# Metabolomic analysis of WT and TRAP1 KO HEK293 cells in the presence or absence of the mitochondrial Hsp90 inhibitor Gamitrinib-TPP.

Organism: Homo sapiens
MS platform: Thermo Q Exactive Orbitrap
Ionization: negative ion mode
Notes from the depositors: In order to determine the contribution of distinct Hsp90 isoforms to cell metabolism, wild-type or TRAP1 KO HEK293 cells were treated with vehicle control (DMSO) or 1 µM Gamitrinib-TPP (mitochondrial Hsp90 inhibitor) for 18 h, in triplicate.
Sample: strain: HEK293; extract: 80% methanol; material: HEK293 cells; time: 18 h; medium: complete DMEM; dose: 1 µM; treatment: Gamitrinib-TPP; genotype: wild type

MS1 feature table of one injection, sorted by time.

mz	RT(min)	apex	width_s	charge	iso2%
446.058	8.67	7.0e4	10	-	-
210.043	8.67	5.7e4	14	-	-
164.012	8.67	5.4e4	11	-	-
142.026	8.67	5.1e4	37	-	-
293.045	8.67	4.8e4	19	-	-
191.031	8.67	4.5e4	14	-	-
227.961	8.67	4.4e4	12	-	-
212.999	8.67	4.2e4	191	-	-
327.997	8.67	4.0e4	12	-	-
278.026	8.67	3.3e4	19	-	-
424.068	8.67	3.1e4	7	-	-
133.992	8.67	3.1e4	7	-	-
528.061	8.67	2.9e4	7	-	-
226.004	8.67	2.6e4	12	-	-
189.008	8.67	2.5e4	31	-	-
270.047	8.69	1.7e5	19	1	24
512.088	8.69	1.0e5	12	-	-
339.068	8.69	9.0e4	12	1	-
581.112	8.69	8.9e4	10	-	-
421.072	8.69	7.4e4	15	-	-
437.049	8.69	5.6e4	15	-	-
490.094	8.69	5.2e4	10	-	-
114.060	8.69	4.2e4	18	-	-
216.013	8.69	4.1e4	163	-	-
168.078	8.69	3.6e4	20	-	-
663.118	8.69	3.5e4	6	-	-
399.019	8.69	3.4e4	9	-	-
519.052	8.69	3.3e4	16	-	-
594.093	8.69	3.2e4	11	-	-
408.090	8.69	3.2e4	9	-	-
122.033	8.69	3.1e4	141	-	-
597.085	8.69	2.7e4	9	-	-
339.123	8.69	2.6e4	11	-	-
347.084	8.69	2.4e4	12	-	-
128.073	8.71	2.2e5	16	-	-
383.045	8.71	6.9e4	14	-	-
176.057	8.71	3.1e4	16	-	-
210.025	8.71	3.0e4	9	-	-
144.981	8.71	2.5e4	68	-	-
127.998	8.73	1.7e5	9	-	-
443.066	8.73	1.4e5	16	-	-
352.050	8.73	8.6e4	23	-	-
128.045	8.73	7.4e4	16	-	-
208.029	8.73	7.4e4	13	-	-
139.051	8.73	5.9e4	27	-	-
308.015	8.73	4.3e4	20	-	-
323.024	8.73	3.6e4	12	-	-
452.067	8.73	3.5e4	9	-	-
128.048	8.73	3.5e4	9	-	-
459.040	8.73	2.9e4	18	-	-
103.004	8.73	2.3e4	22	-	-
224.023	8.75	1.6e5	20	-	-
187.991	8.75	9.6e4	23	-	-
303.000	8.75	5.8e4	15	-	-
525.069	8.75	3.9e4	18	-	-
303.997	8.75	3.0e4	15	-	-
267.997	8.75	2.9e4	16	-	-
131.010	8.75	2.8e4	14	-	-
88.988	8.75	2.6e4	92	-	-
114.937	8.75	2.5e4	10	-	-
185.994	8.77	3.1e5	23	-	-
232.020	8.77	1.5e5	23	-	-
314.024	8.77	1.1e5	24	-	-
202.988	8.77	8.9e4	88	-	-
272.013	8.77	5.1e4	24	-	-
292.029	8.77	3.9e4	20	-	-
465.048	8.77	3.1e4	5	-	-
115.007	8.77	2.5e4	17	-	-
374.045	8.79	1.3e5	25	-	-
196.023	8.79	1.1e5	22	-	-
188.093	8.79	3.5e4	23	-	-
396.027	8.79	3.5e4	25	-	-
368.028	8.81	6.3e4	23	-	-
434.053	8.81	4.9e4	22	-	-
456.048	8.81	4.5e4	13	-	-
450.030	8.81	3.8e4	12	-	-
532.033	8.81	2.6e4	10	-	-
211.042	8.84	1.4e5	25	-	-
212.018	8.84	5.9e4	24	-	-
237.092	8.84	5.1e4	21	-	-
253.050	8.84	3.6e4	13	-	-
336.899	8.84	3.0e4	17	-	-
516.056	8.86	2.7e4	14	-	-
218.964	8.86	2.3e4	16	-	-
126.905	8.88	2.3e5	27	-	-
135.045	8.88	1.2e5	14	-	-
297.071	8.90	1.1e5	10	-	-
161.036	8.90	2.4e4	21	-	-
545.014	8.92	2.6e4	17	-	-
187.073	8.95	3.1e5	17	1	-
269.076	8.95	3.1e4	12	-	-
427.018	8.95	2.5e4	13	-	-
368.977	8.95	2.5e4	18	-	-
291.008	8.95	2.3e4	8	-	-
141.012	8.97	8.9e4	55	-	-
141.025	8.97	4.2e4	13	-	-
185.057	8.97	4.0e4	27	-	-
89.028	8.97	2.5e4	10	-	-
180.034	8.99	1.0e5	18	-	-
155.009	8.99	3.3e4	91	-	-
